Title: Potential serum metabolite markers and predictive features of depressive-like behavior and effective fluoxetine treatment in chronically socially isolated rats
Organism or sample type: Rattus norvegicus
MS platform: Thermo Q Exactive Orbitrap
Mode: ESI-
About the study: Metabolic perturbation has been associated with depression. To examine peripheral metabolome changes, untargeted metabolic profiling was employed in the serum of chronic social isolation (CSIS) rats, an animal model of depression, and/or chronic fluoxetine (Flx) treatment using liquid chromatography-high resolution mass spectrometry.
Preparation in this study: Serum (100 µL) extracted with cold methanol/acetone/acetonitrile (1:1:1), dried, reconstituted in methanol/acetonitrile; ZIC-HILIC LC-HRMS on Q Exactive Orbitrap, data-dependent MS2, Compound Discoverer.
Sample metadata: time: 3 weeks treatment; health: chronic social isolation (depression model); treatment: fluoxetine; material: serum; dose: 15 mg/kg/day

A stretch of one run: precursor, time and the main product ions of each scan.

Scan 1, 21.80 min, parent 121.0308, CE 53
[52.451  23, 65.516  20, 65.861  19, 83.722  21, 117.380  22, 121.031  100]

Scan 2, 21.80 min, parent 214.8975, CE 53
[56.372  74, 67.252  83, 67.881  83, 88.016  74, 91.380  86, 106.294  80, 108.186  100, 152.516  90]

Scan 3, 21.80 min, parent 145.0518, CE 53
[78.956  76, 80.979  100, 91.886  90, 94.860  86, 124.951  99, 145.051  92]

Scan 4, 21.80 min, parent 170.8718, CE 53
[55.094  80, 65.317  91, 65.818  87, 70.784  82, 97.730  96, 149.706  100]

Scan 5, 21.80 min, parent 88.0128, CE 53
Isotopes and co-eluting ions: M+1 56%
[50.624  88, 61.238  73, 83.845  100]

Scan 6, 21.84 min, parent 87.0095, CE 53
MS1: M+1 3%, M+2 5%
[53.743  19, 70.379  20, 81.021  23, 87.009  100]

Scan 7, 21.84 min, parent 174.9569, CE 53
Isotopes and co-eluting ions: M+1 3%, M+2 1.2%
[90.972  76, 110.954  12, 118.968  100, 144.133  9, 146.962  76]

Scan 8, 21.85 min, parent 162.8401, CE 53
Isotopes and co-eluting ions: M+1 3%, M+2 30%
[54.996  32, 81.288  34, 93.422  34, 160.923  34, 162.840  100]

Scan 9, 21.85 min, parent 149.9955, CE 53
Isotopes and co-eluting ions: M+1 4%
[60.857  58, 67.696  63, 79.630  79, 87.122  67, 93.643  69, 135.556  83, 149.995  100]

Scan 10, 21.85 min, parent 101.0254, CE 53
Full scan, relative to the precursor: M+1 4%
[50.306  56, 54.612  63, 54.639  71, 60.754  62, 67.239  86, 67.503  65, 69.883  70, 76.848  71, 76.943  71, 91.975  100, 96.570  76]

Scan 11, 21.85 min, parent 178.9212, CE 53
[56.347  85, 57.280  75, 57.976  100, 58.755  63, 64.982  69, 70.971  77, 74.495  73, 80.206  70]

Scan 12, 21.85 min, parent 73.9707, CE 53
[52.790  70, 53.501  68, 67.250  86, 69.830  100]
